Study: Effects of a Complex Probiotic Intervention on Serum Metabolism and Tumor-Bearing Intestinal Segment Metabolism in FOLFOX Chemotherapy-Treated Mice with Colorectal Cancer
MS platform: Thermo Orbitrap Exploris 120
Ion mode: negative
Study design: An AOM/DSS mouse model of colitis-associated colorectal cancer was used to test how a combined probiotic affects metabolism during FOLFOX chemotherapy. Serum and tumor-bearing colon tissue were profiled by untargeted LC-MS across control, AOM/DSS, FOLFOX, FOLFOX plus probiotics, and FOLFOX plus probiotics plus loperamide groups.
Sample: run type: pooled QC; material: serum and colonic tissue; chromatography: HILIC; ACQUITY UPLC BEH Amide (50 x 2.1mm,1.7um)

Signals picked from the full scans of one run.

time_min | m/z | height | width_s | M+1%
0.60 | 83.505 | 2.3e5 | 3 | -
0.60 | 96.624 | 2.2e5 | 3 | -
0.60 | 523.244 | 2.2e5 | 11 | -
0.60 | 201.149 | 2.1e5 | 6 | -
0.61 | 720.494 | 1.5e6 | 4 | 38
0.61 | 937.554 | 1.2e6 | 5 | -
0.61 | 939.570 | 1.1e6 | 5 | -
0.61 | 736.526 | 1.0e6 | 4 | 59
0.61 | 786.503 | 9.9e5 | 5 | 50
0.61 | 80.391 | 7.8e5 | 3 | -
0.61 | 180.015 | 7.6e5 | 5 | -
0.61 | 928.552 | 7.5e5 | 4 | 88
0.61 | 142.060 | 6.6e5 | 3 | -
0.61 | 93.398 | 6.0e5 | 4 | -
0.61 | 920.525 | 5.2e5 | 3 | 49
0.61 | 922.538 | 4.9e5 | 4 | 72
0.61 | 132.048 | 4.0e5 | 4 | -
0.61 | 732.494 | 3.7e5 | 4 | -
0.61 | 956.583 | 3.7e5 | 3 | -
0.61 | 972.576 | 3.5e5 | 5 | 58
0.61 | 734.510 | 3.3e5 | 4 | -
0.61 | 145.050 | 3.2e5 | 5 | -
0.61 | 911.536 | 3.1e5 | 3 | -
0.61 | 537.318 | 3.0e5 | 5 | -
0.61 | 406.192 | 2.7e5 | 6 | -
0.61 | 718.478 | 2.4e5 | 3 | -
0.61 | 87.614 | 1.9e5 | 3 | -
0.61 | 785.505 | 1.8e5 | 4 | -
0.62 | 559.302 | 2.0e6 | 5 | 34
0.62 | 726.541 | 1.7e6 | 5 | 45
0.62 | 913.554 | 1.3e6 | 5 | 73
0.62 | 155.020 | 1.1e6 | 6 | -
0.62 | 109.040 | 9.2e5 | 16 | -
0.62 | 794.571 | 8.7e5 | 5 | 48
0.62 | 896.526 | 8.1e5 | 4 | 48
0.62 | 940.556 | 7.9e5 | 7 | -
0.62 | 233.117 | 7.8e5 | 5 | -
0.62 | 493.291 | 7.5e5 | 5 | 34
0.62 | 1074.734 | 6.3e5 | 4 | 79
0.62 | 955.567 | 6.0e5 | 7 | -
0.62 | 202.090 | 5.9e5 | 5 | -
0.62 | 1100.747 | 5.8e5 | 3 | 48
0.62 | 708.494 | 5.2e5 | 4 | 49
0.62 | 85.171 | 5.0e5 | 5 | -
0.62 | 1098.732 | 4.2e5 | 3 | -
0.62 | 694.479 | 4.0e5 | 4 | -
0.62 | 1102.760 | 3.8e5 | 3 | 68
0.62 | 163.025 | 3.4e5 | 3 | -
0.62 | 696.494 | 3.3e5 | 4 | -
0.62 | 981.580 | 3.0e5 | 9 | 51
0.62 | 84.947 | 2.8e5 | 4 | -
0.62 | 800.579 | 2.4e5 | 5 | -
0.62 | 93.845 | 2.3e5 | 5 | -
0.62 | 134.047 | 2.3e5 | 6 | -
0.62 | 189.128 | 2.2e5 | 5 | -
0.62 | 85.283 | 2.1e5 | 4 | -
0.62 | 93.621 | 2.0e5 | 3 | -
0.62 | 832.602 | 2.0e5 | 5 | -
0.62 | 356.099 | 1.8e5 | 7 | -
0.62 | 260.033 | 1.6e5 | 5 | -
0.63 | 698.510 | 1.6e6 | 5 | 42
0.63 | 533.286 | 1.2e6 | 5 | 35
0.63 | 804.610 | 1.2e6 | 6 | 47
0.63 | 736.489 | 7.9e5 | 5 | 49
0.63 | 802.596 | 6.9e5 | 5 | 48
0.63 | 535.302 | 6.2e5 | 6 | 31
0.63 | 334.209 | 6.2e5 | 7 | -
0.63 | 339.057 | 5.1e5 | 3 | -
0.63 | 760.488 | 4.9e5 | 5 | 44
0.63 | 300.038 | 4.8e5 | 9 | -
0.63 | 467.276 | 4.6e5 | 5 | -
0.63 | 84.723 | 3.8e5 | 5 | -
0.63 | 946.558 | 3.7e5 | 10 | -
0.63 | 830.583 | 3.6e5 | 6 | 54
0.63 | 912.520 | 3.6e5 | 11 | -
0.63 | 454.225 | 3.4e5 | 5 | -
0.63 | 1118.758 | 3.0e5 | 3 | -
0.63 | 520.244 | 3.0e5 | 11 | -
0.63 | 189.112 | 2.8e5 | 6 | -
0.63 | 455.227 | 2.7e5 | 3 | -
0.63 | 183.102 | 2.6e5 | 8 | -
0.63 | 82.057 | 2.6e5 | 5 | -
0.63 | 823.568 | 1.9e5 | 11 | -
0.63 | 114.055 | 1.9e5 | 13 | -
0.63 | 169.086 | 1.9e5 | 8 | -
0.63 | 241.045 | 1.7e5 | 36 | -
0.63 | 477.260 | 1.6e5 | 7 | -
0.63 | 641.088 | 1.6e5 | 5 | -
0.64 | 315.195 | 1.4e6 | 7 | 26
0.64 | 957.581 | 6.3e5 | 7 | -
0.64 | 179.034 | 6.1e5 | 9 | -
0.64 | 953.549 | 5.5e5 | 8 | -
0.64 | 90.731 | 5.4e5 | 6 | -
0.64 | 307.093 | 4.6e5 | 3 | -
0.64 | 90.955 | 4.3e5 | 6 | -
0.64 | 634.865 | 3.4e5 | 3 | -
0.64 | 90.842 | 2.7e5 | 6 | -
0.64 | 293.095 | 2.5e5 | 4 | -
0.64 | 227.128 | 2.5e5 | 13 | -
0.64 | 91.066 | 2.3e5 | 5 | -
0.64 | 502.292 | 2.0e5 | 7 | -
0.64 | 401.238 | 1.8e5 | 3 | -
0.64 | 974.593 | 1.8e5 | 6 | -
0.65 | 329.232 | 1.7e6 | 7 | 19
0.65 | 387.192 | 5.6e5 | 7 | -
0.65 | 75.008 | 5.3e5 | 13 | -
0.65 | 324.217 | 2.7e5 | 5 | -
0.65 | 221.130 | 2.4e5 | 8 | -
0.65 | 103.035 | 2.3e5 | 20 | -
0.65 | 505.256 | 2.3e5 | 6 | -
0.65 | 703.440 | 2.0e5 | 3 | -
0.65 | 417.231 | 2.0e5 | 5 | -
0.65 | 131.993 | 1.9e5 | 23 | -
0.65 | 105.979 | 1.6e5 | 7 | -
0.65 | 747.166 | 1.4e5 | 3 | -
0.66 | 821.561 | 1.2e6 | 10 | 45
0.66 | 814.558 | 9.6e5 | 7 | 48
0.66 | 256.076 | 5.4e5 | 10 | -
0.66 | 804.570 | 4.9e5 | 7 | 49
0.66 | 958.569 | 4.5e5 | 10 | -
0.66 | 672.494 | 4.2e5 | 7 | -
0.66 | 392.227 | 3.1e5 | 6 | -
0.66 | 446.238 | 2.9e5 | 3 | -
0.66 | 954.538 | 2.9e5 | 6 | -
0.66 | 257.138 | 2.5e5 | 7 | -
0.66 | 633.858 | 2.2e5 | 3 | -
0.66 | 367.211 | 2.2e5 | 23 | -
0.66 | 891.570 | 2.2e5 | 3 | -
0.66 | 802.553 | 2.2e5 | 6 | -
0.66 | 87.840 | 1.8e5 | 3 | -
0.66 | 228.204 | 1.7e5 | 3 | -
0.67 | 542.258 | 1.9e6 | 7 | 27
0.67 | 159.102 | 1.8e6 | 5 | 9
0.67 | 383.242 | 1.1e6 | 5 | 17
0.67 | 525.232 | 9.3e5 | 9 | -
0.67 | 157.086 | 8.7e5 | 7 | -
0.67 | 119.036 | 5.6e5 | 3 | -
0.67 | 475.198 | 3.6e5 | 4 | -
0.67 | 327.218 | 1.9e5 | 15 | -
0.67 | 285.269 | 1.9e5 | 11 | -
0.67 | 310.282 | 1.5e5 | 8 | -
0.68 | 227.066 | 1.9e6 | 4 | -
0.68 | 287.087 | 8.4e5 | 4 | -
0.68 | 290.062 | 7.8e5 | 4 | -
0.68 | 776.580 | 3.2e5 | 5 | -
0.68 | 210.016 | 3.0e5 | 37 | -
0.68 | 161.081 | 2.8e5 | 7 | -
0.68 | 820.184 | 1.8e5 | 10 | -
0.69 | 714.505 | 2.0e6 | 7 | 44
0.69 | 716.520 | 1.1e6 | 7 | 41
0.69 | 472.290 | 5.8e5 | 10 | -
0.69 | 778.556 | 4.3e5 | 5 | 48
0.69 | 187.133 | 4.2e5 | 8 | -
0.69 | 712.489 | 3.7e5 | 7 | 50
0.69 | 397.258 | 3.7e5 | 10 | -
0.69 | 518.272 | 3.5e5 | 10 | -
0.69 | 294.045 | 3.0e5 | 8 | -
0.69 | 700.330 | 2.1e5 | 3 | -
0.69 | 746.166 | 1.8e5 | 5 | -
0.69 | 920.544 | 1.8e5 | 5 | -
0.70 | 389.268 | 1.7e6 | 4 | 25
0.70 | 511.302 | 1.7e6 | 10 | 28
0.70 | 151.061 | 1.6e6 | 5 | -
0.70 | 819.548 | 1.1e6 | 10 | 59
0.70 | 494.273 | 8.8e5 | 9 | 34
0.70 | 543.241 | 6.2e5 | 10 | 31
0.70 | 793.534 | 6.0e5 | 8 | 44
0.70 | 847.578 | 5.2e5 | 12 | -
0.70 | 795.545 | 4.8e5 | 7 | 40
0.70 | 470.274 | 4.8e5 | 8 | -
0.70 | 948.583 | 4.5e5 | 9 | -
0.70 | 439.231 | 4.3e5 | 3 | -
0.70 | 933.587 | 4.1e5 | 8 | -
0.70 | 931.570 | 4.1e5 | 9 | -
0.70 | 449.288 | 4.0e5 | 4 | -
0.70 | 905.550 | 3.9e5 | 7 | -
0.70 | 932.590 | 3.8e5 | 7 | -
0.70 | 133.050 | 3.6e5 | 6 | -
0.70 | 239.128 | 3.2e5 | 10 | -
0.70 | 152.986 | 2.9e5 | 5 | -
0.70 | 526.235 | 2.8e5 | 7 | -
0.70 | 287.221 | 2.8e5 | 12 | -
0.70 | 934.562 | 2.5e5 | 6 | -
0.70 | 481.315 | 2.5e5 | 3 | -
0.70 | 154.014 | 2.3e5 | 10 | -
0.70 | 546.317 | 2.0e5 | 5 | -
0.70 | 381.263 | 1.9e5 | 9 | -
0.70 | 471.310 | 1.9e5 | 13 | -
0.70 | 257.175 | 1.8e5 | 4 | -
0.70 | 137.024 | 1.7e5 | 27 | -
0.70 | 471.258 | 1.6e5 | 15 | -
0.70 | 401.082 | 1.5e5 | 4 | -
0.70 | 224.067 | 1.4e5 | 8 | -
0.72 | 367.098 | 1.4e6 | 8 | -
0.72 | 225.112 | 6.0e5 | 6 | -
0.72 | 947.598 | 5.2e5 | 7 | -
0.72 | 381.124 | 4.6e5 | 5 | -
0.72 | 688.489 | 3.6e5 | 7 | -
0.72 | 315.082 | 3.3e5 | 3 | -
0.72 | 446.274 | 3.3e5 | 8 | -
0.72 | 322.113 | 3.1e5 | 6 | -
0.72 | 320.097 | 2.6e5 | 9 | -
0.72 | 82.954 | 2.6e5 | 24 | -
0.72 | 921.580 | 2.5e5 | 8 | 74
0.72 | 904.557 | 2.5e5 | 5 | -
0.72 | 580.312 | 2.5e5 | 3 | -
0.72 | 923.591 | 2.4e5 | 6 | -
0.72 | 297.065 | 2.4e5 | 5 | -
0.72 | 122.981 | 2.4e5 | 19 | -
0.72 | 191.013 | 2.0e5 | 22 | -
0.72 | 337.310 | 1.6e5 | 7 | -
0.72 | 297.152 | 1.6e5 | 11 | -
0.72 | 229.012 | 1.5e5 | 9 | -
0.72 | 971.595 | 1.5e5 | 7 | -
0.73 | 191.038 | 1.6e6 | 14 | 20
0.73 | 130.014 | 9.0e5 | 20 | -
0.73 | 91.055 | 8.9e5 | 5 | -
0.73 | 279.079 | 8.1e5 | 5 | -
0.73 | 293.050 | 5.7e5 | 7 | -
0.73 | 314.017 | 5.4e5 | 11 | -
0.73 | 846.576 | 5.3e5 | 7 | -
0.73 | 844.563 | 5.3e5 | 5 | -
0.73 | 260.040 | 4.0e5 | 7 | -
0.73 | 296.991 | 4.0e5 | 11 | -
0.73 | 906.534 | 2.8e5 | 8 | -
0.73 | 209.012 | 2.5e5 | 9 | -
0.73 | 295.029 | 2.2e5 | 10 | -
0.73 | 537.287 | 2.2e5 | 7 | -
0.73 | 907.570 | 2.1e5 | 5 | -
0.74 | 135.045 | 6.0e5 | 7 | -
0.74 | 433.217 | 4.9e5 | 5 | -
0.74 | 949.610 | 4.9e5 | 7 | 59
0.74 | 930.576 | 4.5e5 | 7 | -
0.74 | 495.256 | 3.7e5 | 14 | -
0.74 | 416.191 | 3.2e5 | 3 | -
0.74 | 326.087 | 2.9e5 | 5 | -
0.74 | 470.122 | 2.7e5 | 5 | -
0.74 | 975.624 | 1.8e5 | 4 | -
0.74 | 484.217 | 1.6e5 | 7 | -
0.74 | 519.258 | 1.6e5 | 9 | -
0.74 | 895.550 | 1.5e5 | 3 | -
0.75 | 177.040 | 1.7e6 | 8 | -
0.75 | 205.028 | 1.2e6 | 23 | -
0.75 | 118.014 | 1.1e6 | 21 | -
0.75 | 249.062 | 6.1e5 | 5 | -
0.75 | 701.312 | 3.8e5 | 10 | -
0.75 | 471.106 | 3.0e5 | 11 | -
0.75 | 699.296 | 2.8e5 | 9 | -
0.75 | 872.597 | 2.1e5 | 8 | -
0.75 | 114.936 | 2.1e5 | 16 | -
0.75 | 434.201 | 1.9e5 | 3 | -
0.75 | 351.092 | 1.9e5 | 6 | -
0.75 | 123.901 | 1.7e5 | 28 | -
0.75 | 473.293 | 1.4e5 | 5 | -
0.76 | 87.045 | 7.6e5 | 3 | -
0.76 | 162.040 | 5.5e5 | 15 | -
0.76 | 481.255 | 5.4e5 | 21 | -
0.76 | 97.004 | 4.5e5 | 42 | -
0.76 | 112.003 | 4.1e5 | 24 | -
0.76 | 363.066 | 3.6e5 | 9 | -
0.76 | 261.052 | 3.4e5 | 4 | -
0.76 | 287.006 | 2.9e5 | 9 | -
0.76 | 80.965 | 2.6e5 | 16 | -
0.76 | 513.200 | 2.3e5 | 7 | -
0.76 | 477.245 | 2.3e5 | 9 | -
0.76 | 122.969 | 2.2e5 | 20 | -
0.76 | 668.302 | 2.1e5 | 12 | -
0.76 | 120.020 | 2.0e5 | 21 | -
0.76 | 363.049 | 2.0e5 | 6 | -
0.76 | 120.979 | 1.8e5 | 16 | -
0.76 | 253.013 | 1.8e5 | 13 | -
0.77 | 172.024 | 7.3e5 | 12 | -
0.77 | 211.133 | 5.9e5 | 5 | -
0.77 | 170.996 | 4.4e5 | 6 | -
0.77 | 674.314 | 4.4e5 | 9 | -
0.77 | 428.085 | 2.3e5 | 15 | -
0.77 | 197.006 | 1.9e5 | 12 | -
0.77 | 235.034 | 1.4e5 | 17 | -
0.78 | 250.056 | 1.1e6 | 15 | -
0.78 | 83.013 | 8.7e5 | 20 | -
0.78 | 148.040 | 5.9e5 | 23 | -
0.78 | 169.011 | 4.4e5 | 10 | -
0.78 | 300.032 | 2.1e5 | 7 | -
0.78 | 171.986 | 2.0e5 | 11 | -
0.78 | 206.031 | 1.8e5 | 7 | -
0.78 | 677.303 | 1.8e5 | 10 | -
0.78 | 479.299 | 1.7e5 | 3 | -
0.78 | 1011.579 | 1.5e5 | 7 | -
0.78 | 545.257 | 1.5e5 | 12 | -
0.79 | 366.038 | 5.0e5 | 13 | -
0.79 | 346.040 | 3.8e5 | 11 | -
0.79 | 275.040 | 2.5e5 | 11 | -
0.79 | 565.299 | 2.1e5 | 3 | -
0.79 | 209.006 | 1.8e5 | 7 | -
0.79 | 210.043 | 1.7e5 | 7 | -
0.79 | 304.028 | 1.6e5 | 13 | -
0.80 | 88.004 | 1.0e6 | 25 | -
0.80 | 175.024 | 7.1e5 | 19 | -
0.80 | 393.227 | 3.9e5 | 22 | -
0.80 | 238.008 | 3.8e5 | 21 | -
0.80 | 339.038 | 2.4e5 | 16 | -
0.80 | 384.980 | 2.0e5 | 15 | -
0.80 | 703.327 | 2.0e5 | 9 | -
0.80 | 375.183 | 1.8e5 | 9 | -
0.80 | 183.102 | 1.5e5 | 5 | -
0.80 | 172.998 | 1.4e5 | 9 | -
0.80 | 224.980 | 1.4e5 | 3 | -
0.81 | 381.029 | 6.7e5 | 15 | 16
0.81 | 469.224 | 3.5e5 | 4 | -
0.81 | 386.032 | 2.9e5 | 16 | -
0.81 | 112.012 | 2.7e5 | 18 | -
0.81 | 113.991 | 2.2e5 | 18 | -
0.81 | 94.029 | 1.9e5 | 21 | -
0.81 | 179.038 | 1.5e5 | 5 | -
0.83 | 85.029 | 1.7e6 | 22 | -
0.83 | 383.045 | 1.7e6 | 13 | 14
0.83 | 415.178 | 1.0e6 | 3 | -
0.83 | 465.284 | 6.8e5 | 4 | 31
0.83 | 330.012 | 5.7e5 | 11 | -
0.83 | 413.162 | 4.9e5 | 3 | -
0.83 | 100.012 | 4.8e5 | 15 | -
0.83 | 143.071 | 3.6e5 | 3 | -
0.83 | 251.040 | 2.2e5 | 10 | -
0.83 | 468.258 | 2.2e5 | 9 | -
0.83 | 74.024 | 1.6e5 | 23 | -
0.83 | 114.055 | 1.4e5 | 19 | -
0.84 | 389.057 | 1.0e6 | 5 | 15
0.84 | 154.025 | 8.8e5 | 7 | -
0.84 | 485.219 | 7.7e5 | 3 | -
0.84 | 198.028 | 7.0e5 | 7 | -
0.84 | 290.944 | 6.6e5 | 12 | -
0.84 | 405.263 | 3.8e5 | 3 | -
0.84 | 307.028 | 3.1e5 | 5 | -
0.84 | 410.055 | 2.7e5 | 4 | -
0.84 | 355.065 | 2.2e5 | 15 | -
0.84 | 305.012 | 2.2e5 | 10 | -
0.84 | 426.029 | 2.1e5 | 4 | -
0.84 | 145.086 | 2.0e5 | 7 | -
0.84 | 308.985 | 1.9e5 | 11 | -
0.85 | 145.014 | 1.1e6 | 21 | -
0.85 | 567.297 | 9.1e5 | 3 | 34
0.85 | 393.028 | 6.9e5 | 5 | -
0.85 | 417.051 | 6.2e5 | 4 | -
0.85 | 369.006 | 5.1e5 | 14 | -
0.85 | 297.982 | 4.5e5 | 6 | -
0.85 | 561.253 | 2.9e5 | 9 | -
0.85 | 312.002 | 2.5e5 | 11 | -
0.85 | 358.006 | 2.3e5 | 4 | -
0.85 | 502.140 | 2.0e5 | 5 | -
0.86 | 282.008 | 9.7e5 | 6 | -
0.86 | 663.266 | 7.4e5 | 3 | -
0.86 | 433.024 | 3.6e5 | 5 | -
0.86 | 72.993 | 3.4e5 | 27 | -
0.86 | 409.002 | 3.3e5 | 5 | -
0.86 | 121.999 | 2.2e5 | 5 | -
0.86 | 321.081 | 2.0e5 | 16 | -
0.86 | 335.221 | 1.9e5 | 3 | -
0.86 | 402.006 | 1.9e5 | 13 | -
0.86 | 333.008 | 1.8e5 | 4 | -
0.86 | 373.980 | 1.6e5 | 3 | -
0.86 | 671.302 | 1.5e5 | 13 | -
0.87 | 255.011 | 3.9e5 | 13 | -
0.87 | 331.053 | 3.2e5 | 11 | -
0.87 | 138.970 | 2.6e5 | 35 | -
0.87 | 292.030 | 1.9e5 | 15 | -
0.87 | 270.985 | 1.6e5 | 15 | -
0.88 | 675.296 | 1.5e6 | 13 | 32
0.88 | 257.077 | 1.2e6 | 5 | -
0.88 | 183.015 | 7.4e5 | 18 | -
0.88 | 331.248 | 7.2e5 | 5 | -
0.88 | 234.033 | 6.6e5 | 20 | -
0.88 | 324.072 | 6.4e5 | 5 | -
0.88 | 171.102 | 4.2e5 | 7 | -
0.88 | 431.092 | 2.1e5 | 3 | -
0.88 | 280.029 | 2.1e5 | 16 | -
0.88 | 521.257 | 1.9e5 | 7 | -
0.88 | 149.027 | 1.5e5 | 9 | -
0.89 | 454.279 | 1.4e6 | 3 | 25
0.89 | 783.575 | 1.0e6 | 2 | -
0.89 | 473.287 | 1.0e6 | 4 | 28
0.89 | 476.261 | 9.6e5 | 3 | 29
0.89 | 587.282 | 9.6e5 | 4 | 33
0.89 | 451.304 | 8.5e5 | 3 | 28
0.89 | 492.235 | 7.3e5 | 4 | 31
0.89 | 479.299 | 6.9e5 | 3 | -
0.89 | 84.009 | 6.3e5 | 13 | -
0.89 | 320.072 | 5.0e5 | 7 | -
0.89 | 604.307 | 4.2e5 | 3 | -
0.89 | 427.260 | 3.7e5 | 3 | -
0.89 | 147.066 | 2.9e5 | 6 | -
0.89 | 204.066 | 2.8e5 | 11 | -
0.89 | 330.235 | 2.5e5 | 9 | -
0.89 | 620.282 | 2.3e5 | 3 | -
0.89 | 174.991 | 2.2e5 | 24 | -
0.89 | 290.051 | 1.5e5 | 12 | -
0.90 | 117.055 | 1.8e6 | 9 | -
0.90 | 258.024 | 1.5e6 | 12 | 12
0.90 | 275.051 | 1.4e6 | 12 | 13
0.90 | 446.238 | 1.0e6 | 4 | 24
0.90 | 541.336 | 8.8e5 | 3 | 26
